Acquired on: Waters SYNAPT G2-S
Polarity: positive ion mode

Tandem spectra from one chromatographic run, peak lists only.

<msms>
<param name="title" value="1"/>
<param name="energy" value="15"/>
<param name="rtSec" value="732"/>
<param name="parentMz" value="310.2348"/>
<x>194.959 296.297 310.234 257.198 196.032 254.999 268.264 140.960 296.287 251.087 209.048 195.119 252.945 272.937 250.135 178.963 256.903 142.070 196.088 144.093 225.081 123.972</x>
<intensity>100 54 27 23 20 18 18 17 17 16 15 15 15 14 13 12 12 12 11 11 11 10</intensity>
</msms>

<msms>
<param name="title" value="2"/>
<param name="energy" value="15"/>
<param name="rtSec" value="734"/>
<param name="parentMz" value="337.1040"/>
<x>337.108 337.100 136.931 171.000 106.857 182.103 143.082 168.910 314.013 197.049 290.051 316.007 112.990 197.232 145.955 261.919 138.152 194.112 204.026 128.087 164.809 149.186</x>
<intensity>100 59 19 18 16 15 14 14 14 13 13 13 13 12 11 11 11 10 10 10 10 10</intensity>
</msms>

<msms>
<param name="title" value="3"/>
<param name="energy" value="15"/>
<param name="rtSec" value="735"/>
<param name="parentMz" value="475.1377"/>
<x>475.140 137.000 166.064 339.290 145.065 184.071 298.847 361.020 416.911 176.932 143.084 438.312 163.014 282.222 363.174 321.271 364.161 155.012 162.995 252.950 131.086 126.027</x>
<intensity>100 4 4 3 3 3 2 2 2 2 2 2 2 2 2 2 2 2 2 2 2 2</intensity>
</msms>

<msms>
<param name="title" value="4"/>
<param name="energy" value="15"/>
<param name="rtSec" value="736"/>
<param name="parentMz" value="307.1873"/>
<x>307.185 177.101 267.036 214.079 258.128 263.219 145.102 182.088 211.112 261.145 155.086 182.075 191.033 127.074 116.062 187.144 195.032 209.874 115.965 149.047 156.138 112.989</x>
<intensity>100 32 26 25 25 25 24 21 20 19 19 19 19 19 17 17 17 17 16 16 16 15</intensity>
</msms>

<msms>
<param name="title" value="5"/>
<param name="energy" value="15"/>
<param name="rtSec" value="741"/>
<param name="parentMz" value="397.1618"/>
<x>179.035 195.028 397.161 118.999 319.193 180.037 137.009 237.078 255.067 119.087 196.026 181.033 121.013 195.105 120.998 119.996 197.043 135.066 180.110 213.035 219.063 122.991</x>
<intensity>100 65 46 28 25 20 20 14 10 9 8 7 7 6 6 5 5 5 5 5 5 4</intensity>
</msms>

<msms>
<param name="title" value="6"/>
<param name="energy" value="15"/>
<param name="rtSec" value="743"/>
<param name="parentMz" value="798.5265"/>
<x>738.451 798.536 798.520 739.451 184.075 619.469 737.454 796.528 780.549 740.458 184.070 743.460 781.559 614.462 740.473 708.500 619.482 185.079 613.439 619.456 576.507 575.496</x>
<intensity>100 75 57 52 34 19 19 17 15 12 12 12 8 7 7 7 6 6 5 5 5 5</intensity>
</msms>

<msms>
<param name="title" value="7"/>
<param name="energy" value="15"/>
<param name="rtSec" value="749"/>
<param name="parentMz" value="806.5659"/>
<x>184.074 806.565 623.499 747.490 624.501 601.516 125.000 185.076 146.983 748.499 622.485 602.520 749.498 746.477</x>
<intensity>100 52 27 13 7 6 5 5 4 4 3 2 1 1</intensity>
</msms>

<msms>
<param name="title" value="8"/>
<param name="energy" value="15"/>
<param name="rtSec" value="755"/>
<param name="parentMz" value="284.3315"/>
<x>284.331</x>
<intensity>100</intensity>
</msms>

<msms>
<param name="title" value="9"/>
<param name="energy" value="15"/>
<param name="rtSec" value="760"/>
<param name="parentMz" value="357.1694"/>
<x>179.035 195.030 118.998 137.010 180.036 119.087 255.065 197.046 121.014 193.050 237.077 135.064 181.031 196.029 197.031 104.983 117.071 213.039 240.268 256.069 195.063 159.063</x>
<intensity>100 45 25 18 16 16 15 14 12 7 7 5 5 5 5 5 5 4 4 4 4 3</intensity>
</msms>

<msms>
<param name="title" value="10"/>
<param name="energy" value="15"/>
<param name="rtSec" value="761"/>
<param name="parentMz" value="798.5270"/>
<x>184.074 738.449 798.535 739.458 740.457 739.443 737.449 296.297 576.506 619.466 796.526 125.000 614.456 577.506 614.473 743.459 738.483 796.507 313.276 297.303 741.459 626.191</x>
<intensity>100 81 73 40 33 30 29 21 21 17 15 14 11 10 9 9 8 5 5 5 5 4</intensity>
</msms>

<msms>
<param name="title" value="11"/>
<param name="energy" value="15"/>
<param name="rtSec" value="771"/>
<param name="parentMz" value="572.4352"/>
<x>119.087 377.057 184.077 237.071 495.125 258.265 395.209 491.422 245.226 367.190 466.228 331.923 505.165 133.080 387.276 165.168 385.180 129.069 178.198 515.166 127.150 364.295</x>
<intensity>100 81 80 79 71 63 57 55 50 50 50 49 48 45 45 42 42 40 39 39 38 38</intensity>
</msms>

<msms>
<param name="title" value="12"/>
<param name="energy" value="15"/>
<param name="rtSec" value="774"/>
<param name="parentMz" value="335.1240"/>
<x>335.122 105.069 122.975 252.946 332.750 171.090 153.072 198.107 188.012 209.129 156.983 148.087 243.104 175.111 235.092 173.020 173.077 256.058 110.917 232.121 167.012 188.229</x>
<intensity>100 14 13 13 12 11 10 9 9 8 8 7 7 7 7 6 6 6 6 6 6 5</intensity>
</msms>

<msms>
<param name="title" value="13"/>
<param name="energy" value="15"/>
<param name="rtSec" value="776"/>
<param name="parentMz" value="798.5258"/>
<x>738.452 798.526 739.452 184.074 796.524 737.454 740.449 614.477 619.474 576.508 758.562 741.458 737.434 125.001 619.460 162.956 743.444 740.469 614.497 575.497 780.550 146.982</x>
<intensity>100 100 59 47 16 13 12 8 8 7 7 7 6 5 5 4 4 4 3 3 3 3</intensity>
</msms>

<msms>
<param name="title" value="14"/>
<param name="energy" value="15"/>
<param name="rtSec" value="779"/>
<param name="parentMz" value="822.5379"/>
<x>822.539 184.073 763.468 764.467 765.446 641.449 763.451 640.483 765.473 804.542 762.444 762.462 766.455 639.471 642.455 805.553 124.998 639.492 764.449 638.473 804.556 754.525</x>
<intensity>100 98 45 21 20 19 17 9 9 8 8 8 8 7 7 6 5 5 5 5 4 4</intensity>
</msms>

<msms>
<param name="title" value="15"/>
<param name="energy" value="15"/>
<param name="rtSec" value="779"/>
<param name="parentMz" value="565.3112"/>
<x>341.306 342.309 184.072 511.127 155.014 343.310 455.061 155.010 509.143 227.045 565.305 131.089 125.002 337.017 413.048 225.017 141.066 175.015 345.938 258.106 379.028 225.010</x>
<intensity>100 18 18 16 15 9 9 8 5 5 5 4 4 4 4 4 3 3 3 3 3 3</intensity>
</msms>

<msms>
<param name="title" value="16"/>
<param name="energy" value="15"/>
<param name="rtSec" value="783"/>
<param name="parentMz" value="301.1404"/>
<x>165.978 122.006 166.985 108.004 143.088 240.227 138.967 286.215 286.278 271.000 133.102 198.136 132.091 167.971 258.114 259.098 237.045 287.224 153.974 187.782 214.123 166.989</x>
<intensity>100 15 13 12 11 8 7 7 7 6 6 6 6 6 5 5 5 5 5 5 5 5</intensity>
</msms>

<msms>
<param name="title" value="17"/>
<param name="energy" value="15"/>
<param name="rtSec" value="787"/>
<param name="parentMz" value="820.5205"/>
<x>820.523 761.448 184.074 763.462 762.453 764.468 637.458 637.481 804.551 762.472 760.436 763.488 124.999 162.959 638.482 639.482 764.451 162.954 754.538 639.496 601.513 600.505</x>
<intensity>100 71 56 41 25 16 11 8 7 6 5 5 4 4 4 4 4 3 3 3 2 2</intensity>
</msms>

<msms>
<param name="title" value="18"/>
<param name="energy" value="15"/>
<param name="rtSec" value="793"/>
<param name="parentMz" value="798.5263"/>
<x>798.526 184.074 738.449 739.447 738.470 739.462 740.456 737.447 125.001 796.534 614.462 796.517 619.461 576.506 614.479 619.474 185.082 575.503 162.958 614.451 615.466 780.544</x>
<intensity>100 94 59 30 19 17 16 15 9 8 6 6 5 5 5 3 3 3 3 3 3 3</intensity>
</msms>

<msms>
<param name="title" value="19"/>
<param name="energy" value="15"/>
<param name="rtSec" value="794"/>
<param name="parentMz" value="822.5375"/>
<x>184.073 822.532 763.462 762.447 764.477 763.477 762.461 764.456 641.457 639.493 804.555 765.468 642.463 765.454 125.000 765.438 805.548 639.475 601.523 820.530 185.077 761.450</x>
<intensity>100 77 52 22 19 17 14 11 9 8 7 7 7 5 5 5 5 4 4 4 3 3</intensity>
</msms>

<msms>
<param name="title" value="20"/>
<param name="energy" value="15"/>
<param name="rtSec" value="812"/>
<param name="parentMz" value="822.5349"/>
<x>184.074 822.540 763.469 764.468 763.452 125.000 762.444 185.076 762.459 804.544 805.559 641.455 639.495 761.442 765.446 642.456 820.536 639.481 162.956 186.075 638.484 765.465</x>
<intensity>100 49 16 14 11 9 8 8 7 6 5 4 3 3 2 2 2 2 2 2 2 2</intensity>
</msms>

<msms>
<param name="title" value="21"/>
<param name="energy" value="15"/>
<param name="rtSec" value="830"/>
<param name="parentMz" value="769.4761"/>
<x>645.483 184.074 769.475 646.486 647.490 146.982 627.525 623.506 628.533 124.999 624.506 341.302 185.076 627.544 342.309 341.311 625.522 513.232 711.435 623.487 628.549 441.239</x>
<intensity>100 77 72 51 11 9 7 7 6 6 4 3 3 3 2 2 2 1 1 1 1 1</intensity>
</msms>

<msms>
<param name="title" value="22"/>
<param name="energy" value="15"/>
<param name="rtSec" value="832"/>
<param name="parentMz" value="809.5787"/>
<x>184.074 185.077 125.001 809.578 186.078 807.569</x>
<intensity>100 13 6 6 5 2</intensity>
</msms>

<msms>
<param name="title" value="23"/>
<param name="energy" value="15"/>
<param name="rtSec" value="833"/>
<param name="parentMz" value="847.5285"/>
<x>787.458 780.547 847.522 184.073 789.478 597.485 781.551 788.461 788.443 721.476 790.481 786.451 791.461 667.461 667.478 845.518 663.480 845.537 575.503 598.483 663.495 722.479</x>
<intensity>100 96 54 50 50 43 33 32 28 26 19 17 16 15 14 14 13 11 11 10 8 8</intensity>
</msms>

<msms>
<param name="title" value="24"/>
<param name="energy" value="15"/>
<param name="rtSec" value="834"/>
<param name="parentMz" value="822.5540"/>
<x>184.074 822.547 763.459 185.078 125.001 763.477 764.476 643.465 639.487 764.456 762.461 765.469 804.545 641.452 767.453 186.078 643.479 638.477</x>
<intensity>100 28 8 6 6 4 3 3 2 2 2 2 2 1 1 1 1 1</intensity>
</msms>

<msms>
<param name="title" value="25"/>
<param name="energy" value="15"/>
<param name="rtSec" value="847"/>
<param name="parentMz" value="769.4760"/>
<x>645.484 184.074 769.474 646.486 623.507 146.981 627.537 647.492 628.537 624.502 647.505 341.309 221.085 644.473 124.999 125.004 647.478 185.073 441.235 185.080 109.101 281.050</x>
<intensity>100 94 84 54 14 12 9 8 6 4 4 4 4 4 3 3 3 2 2 2 2 2</intensity>
</msms>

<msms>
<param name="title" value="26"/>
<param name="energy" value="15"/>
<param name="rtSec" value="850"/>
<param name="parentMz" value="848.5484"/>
<x>848.552 780.547 789.479 184.074 790.480 597.483 781.554 721.475 788.462 667.468 791.482 788.448 665.498 598.490 722.480 781.539 146.983 125.000 782.559 846.532 787.458 791.456</x>
<intensity>100 58 55 48 23 23 22 14 13 12 10 10 10 10 8 7 7 7 5 5 5 5</intensity>
</msms>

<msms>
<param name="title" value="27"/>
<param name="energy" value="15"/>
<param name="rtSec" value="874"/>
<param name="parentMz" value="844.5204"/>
<x>844.521 785.447 786.451 784.438 787.458 661.456 184.072 842.505 162.957 661.472 662.467 783.440 788.464 660.441 786.423 663.484 623.498 662.452 624.505 663.497 778.525 776.514</x>
<intensity>100 76 29 27 18 10 7 4 3 3 3 2 2 2 2 2 2 2 2 2 2 2</intensity>
</msms>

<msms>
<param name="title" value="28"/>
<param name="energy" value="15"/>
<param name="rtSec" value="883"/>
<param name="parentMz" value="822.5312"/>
<x>822.527 762.453 763.459 184.074 763.441 764.464 820.524 763.476 761.453 639.467 638.461 764.441 643.468 125.001 185.077 766.482 637.455 765.454 162.957 764.485 767.457 765.472</x>
<intensity>100 75 50 45 16 16 13 12 12 8 8 7 6 4 4 4 3 3 3 3 3 3</intensity>
</msms>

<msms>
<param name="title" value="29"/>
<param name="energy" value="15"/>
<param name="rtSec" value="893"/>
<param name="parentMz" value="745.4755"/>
<x>184.073 621.483 745.473 622.486 603.534 146.983 125.000 185.077 604.541 599.499 623.485 623.501 313.273 599.511 489.234 600.498 186.077 624.499 489.241 441.231 313.266</x>
<intensity>100 80 51 37 12 11 8 7 6 5 5 4 4 2 2 2 2 1 1 1 1</intensity>
</msms>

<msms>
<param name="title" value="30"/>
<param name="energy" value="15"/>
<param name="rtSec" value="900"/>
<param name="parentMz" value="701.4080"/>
<x>701.407 184.074 607.393 551.322 495.260 439.200 663.458 663.443 495.272 124.999 329.243</x>
<intensity>100 10 2 1 1 1 1 1 1 1 1</intensity>
</msms>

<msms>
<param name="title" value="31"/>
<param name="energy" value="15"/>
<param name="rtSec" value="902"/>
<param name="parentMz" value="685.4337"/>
<x>685.434</x>
<intensity>100</intensity>
</msms>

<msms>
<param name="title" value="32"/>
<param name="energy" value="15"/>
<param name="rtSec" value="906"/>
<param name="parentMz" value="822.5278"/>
<x>822.528 762.454 763.454 184.074 764.454 761.452 820.521 638.461 765.468 643.466 765.492 185.077 639.469 766.487 639.449 162.955 638.476 125.001 765.443 639.494 637.461 766.469</x>
<intensity>100 86 64 44 18 16 11 10 7 5 5 5 4 4 3 3 3 3 2 2 2 2</intensity>
</msms>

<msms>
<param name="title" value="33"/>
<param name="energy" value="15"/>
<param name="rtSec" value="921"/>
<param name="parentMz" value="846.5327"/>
<x>846.533 787.459 786.454 788.465 184.074 785.450 789.464 663.468 780.546 385.274 662.466 789.480 844.515 662.454 778.527 664.472 789.495 597.477 778.546 790.471 293.228 779.546</x>
<intensity>100 65 46 28 9 9 8 8 7 5 4 4 4 4 3 3 3 3 2 2 2 2</intensity>
</msms>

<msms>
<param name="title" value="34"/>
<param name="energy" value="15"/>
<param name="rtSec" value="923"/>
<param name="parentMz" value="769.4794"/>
<x>184.074 645.484 711.431 769.482 646.489 627.534 647.499 709.420 711.448 712.445 712.430 125.001 628.534 341.303 146.983 710.418 648.505 713.435 162.954 647.482 646.506 648.493</x>
<intensity>100 42 35 30 17 13 10 9 8 8 7 7 6 6 5 5 3 3 3 3 2 2</intensity>
</msms>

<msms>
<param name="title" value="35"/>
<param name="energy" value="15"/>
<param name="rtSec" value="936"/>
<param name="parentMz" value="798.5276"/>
<x>798.527 738.453 739.455 619.468 740.456 743.461 184.075 796.529 737.443 576.505 614.461 162.956 597.484 796.512 575.502 737.463 125.001 615.463 741.463 740.434 146.980 577.501</x>
<intensity>100 96 62 38 20 14 13 11 9 6 5 5 4 4 4 3 2 2 2 2 2 2</intensity>
</msms>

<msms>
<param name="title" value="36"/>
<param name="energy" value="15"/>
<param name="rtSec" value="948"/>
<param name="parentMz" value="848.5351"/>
<x>780.548 781.550 597.483 721.477 598.482 782.553 722.485 575.495 146.981 598.494 779.541 599.489 596.474 576.500 848.534 720.460 599.501 722.467 782.577 184.076 779.554 478.332</x>
<intensity>100 48 41 26 13 11 10 9 7 7 6 4 4 4 3 3 3 2 2 2 2 2</intensity>
</msms>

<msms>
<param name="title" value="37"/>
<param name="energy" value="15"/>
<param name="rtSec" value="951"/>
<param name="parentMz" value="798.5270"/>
<x>798.521 619.466 739.463 738.454 153.016 738.466 619.479 739.434 683.326 187.144 169.133 740.453 759.512 146.985 548.505 737.348 619.450 795.533 775.929 779.817 783.366 796.522</x>
<intensity>100 96 95 87 69 40 32 25 23 23 21 21 20 19 18 18 17 17 16 16 15 15</intensity>
</msms>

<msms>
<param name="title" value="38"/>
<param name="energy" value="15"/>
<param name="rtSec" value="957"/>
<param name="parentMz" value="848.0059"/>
<x>129.102 120.082 110.072 825.197 764.151 136.076 842.847 844.596 835.174 816.685 732.754 842.436 843.933 827.170 780.549 597.489 838.534 721.475 130.050 840.692 758.666 787.430</x>
<intensity>100 96 82 49 47 45 37 35 34 34 33 33 32 32 31 30 29 27 27 27 26 26</intensity>
</msms>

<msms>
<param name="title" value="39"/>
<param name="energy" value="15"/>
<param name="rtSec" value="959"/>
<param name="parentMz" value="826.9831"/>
<x>120.081 129.102 110.071 136.076 122.976 813.185 645.484 187.144 821.718 825.095 765.901 763.686 748.394 698.663 822.314 818.729 100.007 817.409 813.406 717.964 748.176 800.396</x>
<intensity>100 62 61 56 40 36 34 33 31 30 28 24 21 20 19 19 18 18 18 18 18 18</intensity>
</msms>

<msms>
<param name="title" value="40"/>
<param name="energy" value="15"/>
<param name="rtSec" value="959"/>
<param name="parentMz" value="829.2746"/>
<x>120.081 772.297 821.445 727.753 803.633 809.178 110.072 129.102 791.508 795.273 783.964 813.239 136.076 645.486 810.474 129.066 240.133 798.917 614.305 699.624 821.238 758.644</x>
<intensity>100 90 89 86 86 80 80 79 78 76 68 66 58 57 56 49 45 43 42 42 42 41</intensity>
</msms>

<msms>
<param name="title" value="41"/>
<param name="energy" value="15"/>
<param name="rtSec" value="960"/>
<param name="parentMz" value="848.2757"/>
<x>110.072 839.882 758.755 846.005 846.319 736.661 831.085 843.697 836.866 819.757 841.339 136.077 780.533 728.734 129.104 835.021 760.170 812.226 816.011 739.658 815.960 120.082</x>
<intensity>100 62 58 53 52 50 49 49 48 48 43 43 42 40 39 38 37 36 35 33 33 32</intensity>
</msms>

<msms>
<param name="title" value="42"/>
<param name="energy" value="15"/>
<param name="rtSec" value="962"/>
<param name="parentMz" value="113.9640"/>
<x>100.010 106.000 102.046 105.053 106.097 110.869 112.121 108.108 106.980 105.008 103.994 104.976 109.985 106.909 100.955 109.109 113.963</x>
<intensity>100 70 66 60 59 55 55 54 46 42 41 39 34 26 25 19 14</intensity>
</msms>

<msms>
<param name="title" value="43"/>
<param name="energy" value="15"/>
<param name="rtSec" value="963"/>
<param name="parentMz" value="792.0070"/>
<x>120.082 182.908 136.076 110.071 129.101 786.145 736.890 718.761 735.173 765.408 719.051 283.252 777.388 169.133 741.568 760.066 717.294 721.922 784.836 730.043 241.133 187.144</x>
<intensity>100 72 67 54 43 37 33 32 31 31 31 30 30 30 29 29 28 28 28 26 25 24</intensity>
</msms>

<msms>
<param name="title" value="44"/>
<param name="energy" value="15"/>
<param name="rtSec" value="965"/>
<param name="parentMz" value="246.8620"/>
<x>132.904 172.865 144.913 203.825 116.918 149.906 100.934 167.917 144.918 207.920 128.872 113.964 149.911 116.923 148.062 150.918 178.926 213.053 229.137 145.869 183.034 129.018</x>
<intensity>100 54 48 42 42 40 34 29 27 25 24 24 21 21 21 21 19 19 19 18 18 17</intensity>
</msms>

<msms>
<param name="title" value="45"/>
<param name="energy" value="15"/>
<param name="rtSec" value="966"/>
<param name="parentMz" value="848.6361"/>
<x>780.544 120.080 817.832 136.077 837.159 834.402 825.407 805.829 726.642 846.955 677.208 781.569 828.627 835.922 846.396 832.891 129.103 560.320 551.285 249.101 795.883 646.104</x>
<intensity>100 73 61 59 57 56 56 54 51 49 48 46 45 44 44 43 43 42 41 41 40 39</intensity>
</msms>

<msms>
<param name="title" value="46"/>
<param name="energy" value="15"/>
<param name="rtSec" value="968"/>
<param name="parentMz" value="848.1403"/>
<x>842.064 830.455 129.101 781.553 780.540 838.662 108.995 120.081 715.747 824.888 745.198 808.512 632.590 746.934 679.333 745.008 816.415 839.109 839.593 780.355 110.072 791.467</x>
<intensity>100 80 61 61 58 55 54 51 49 46 43 42 40 38 37 37 37 36 36 34 34 34</intensity>
</msms>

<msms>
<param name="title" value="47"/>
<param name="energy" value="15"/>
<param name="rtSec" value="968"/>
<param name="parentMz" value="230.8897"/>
<x>132.904 150.913 173.933 168.926 149.906 130.910 129.913 146.921 147.967 112.900 128.893 156.891 157.077 131.045 174.927 134.892 134.896 118.925 173.926 190.095 160.098 137.069</x>
<intensity>100 36 15 14 11 9 6 6 5 5 5 5 5 5 5 4 4 4 4 4 4 3</intensity>
</msms>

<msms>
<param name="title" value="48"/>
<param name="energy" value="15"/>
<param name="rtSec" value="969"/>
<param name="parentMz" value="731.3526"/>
<x>587.317 619.644 716.684 184.070 595.981 208.109 657.467 328.655 375.201 110.074 597.342 247.112 559.047 249.164 663.088 541.001 726.354 465.228 159.096 497.307 517.590 634.553</x>
<intensity>100 80 79 71 69 63 60 59 53 49 48 43 43 42 42 41 39 37 36 36 33 33</intensity>
</msms>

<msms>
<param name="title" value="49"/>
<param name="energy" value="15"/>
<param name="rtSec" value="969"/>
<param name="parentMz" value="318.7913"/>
<x>172.865 156.890 144.866 218.870 128.872 111.905 132.903 174.882 214.848 136.933 228.814 128.947 171.861 274.793 299.130 228.797 232.830 244.790 156.868 212.822 234.872 236.835</x>
<intensity>100 26 24 22 19 18 15 13 12 12 12 11 11 11 11 11 10 10 10 10 10 9</intensity>
</msms>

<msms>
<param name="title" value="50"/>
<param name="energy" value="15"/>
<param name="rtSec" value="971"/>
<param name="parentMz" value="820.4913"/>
<x>726.957 443.678 690.030 644.978 768.547 435.721 378.675 595.552 713.532 801.554 671.360 120.083 620.990 341.126 557.529 634.274 649.508 323.142 784.542 551.900 732.054 551.193</x>
<intensity>100 83 83 75 72 69 56 48 46 44 43 42 41 38 38 38 38 35 35 34 34 33</intensity>
</msms>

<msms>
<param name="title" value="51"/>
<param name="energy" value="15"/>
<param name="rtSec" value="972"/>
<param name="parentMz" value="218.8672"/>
<x>133.914 201.047 182.011 135.047 142.062 160.028 133.909 217.089 160.101 116.921 132.906 138.964 140.957 159.920 111.895 136.016 177.119 191.994 202.835 143.073</x>
<intensity>100 81 76 72 70 52 50 47 41 34 34 34 34 34 29 29 27 27 27 25</intensity>
</msms>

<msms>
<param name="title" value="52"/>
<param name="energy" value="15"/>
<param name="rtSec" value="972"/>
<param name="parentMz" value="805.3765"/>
<x>184.075 716.111 733.376 405.221 600.495 666.836 751.274 565.313 129.105 678.148 508.290 337.110 706.060 504.242 609.773 683.309 780.382 175.076 751.359 577.243 788.968 566.351</x>
<intensity>100 17 14 13 13 13 13 12 11 11 11 10 10 10 10 10 10 10 10 9 9 9</intensity>
</msms>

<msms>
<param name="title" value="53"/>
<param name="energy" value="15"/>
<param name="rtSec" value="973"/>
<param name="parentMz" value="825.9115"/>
<x>579.708 602.933 725.345 645.488 186.068 643.459 769.485 731.668 554.583 642.523 126.057 539.630 773.538 604.296 685.836 136.077 731.513 326.173 722.376 476.243 575.985 727.850</x>
<intensity>100 90 73 72 71 64 59 51 47 47 46 46 42 41 41 40 40 39 39 37 36 36</intensity>
</msms>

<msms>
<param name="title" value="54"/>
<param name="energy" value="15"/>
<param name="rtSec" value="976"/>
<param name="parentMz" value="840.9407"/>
<x>254.112 493.239 506.772 554.803 282.775 115.087 799.890 110.069 379.298 664.945 836.741 834.958 237.125 808.563 812.846 700.835 710.174 807.362 646.315 542.274 763.218 311.186</x>
<intensity>100 81 78 78 74 67 65 64 64 61 59 53 48 48 47 45 45 45 44 42 42 41</intensity>
</msms>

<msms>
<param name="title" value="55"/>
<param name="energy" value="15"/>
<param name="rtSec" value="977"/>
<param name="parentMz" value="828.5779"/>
<x>283.909 129.103 363.192 707.296 154.040 745.371 464.000 555.729 826.345 535.644 646.489 199.122 532.468 791.930 808.557 694.597 629.731 768.477 410.407 591.579 614.667 669.927</x>
<intensity>100 69 53 52 49 46 43 43 43 41 40 38 38 38 38 36 33 33 32 30 30 30</intensity>
</msms>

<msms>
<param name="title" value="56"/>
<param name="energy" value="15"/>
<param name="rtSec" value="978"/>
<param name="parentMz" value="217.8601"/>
<x>149.026 216.084 118.893 140.918 130.906 132.909 134.946 173.100 132.916 144.872 161.914 120.957 202.043</x>
<intensity>100 38 21 17 16 13 13 13 13 11 11 11 11</intensity>
</msms>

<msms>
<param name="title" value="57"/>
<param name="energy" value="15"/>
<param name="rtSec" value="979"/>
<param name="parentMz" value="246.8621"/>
<x>149.909 132.905 193.118 167.919 143.950 150.917 171.190 149.904 180.182 144.915 103.019 198.850 116.923 190.930 188.907 133.906 187.835 162.939 194.929 182.043 156.868 193.780</x>
<intensity>100 64 51 41 32 30 27 23 23 22 21 20 18 18 18 16 15 12 12 11 11 11</intensity>
</msms>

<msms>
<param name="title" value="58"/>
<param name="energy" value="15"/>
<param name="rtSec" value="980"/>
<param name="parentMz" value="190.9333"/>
<x>132.906 133.900 148.076 130.908 176.897 143.860 104.964 112.013 151.050 107.051 173.928 135.904 150.916</x>
<intensity>100 33 27 26 25 22 20 19 13 12 11 11 10</intensity>
</msms>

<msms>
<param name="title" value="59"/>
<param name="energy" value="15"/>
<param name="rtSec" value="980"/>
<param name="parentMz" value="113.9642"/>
<x>110.547</x>
<intensity>100</intensity>
</msms>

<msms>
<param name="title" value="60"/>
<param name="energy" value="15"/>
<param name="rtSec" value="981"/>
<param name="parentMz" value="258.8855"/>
<x>113.907 173.868 198.936 172.861 111.868 129.878 157.902 127.864 129.901 159.170 111.892 144.868 132.978 152.902 250.823 128.876 157.896 191.901 197.872 145.869 168.056 176.057</x>
<intensity>100 85 74 70 65 61 57 53 45 42 40 39 38 37 37 36 33 33 30 29 29 29</intensity>
</msms>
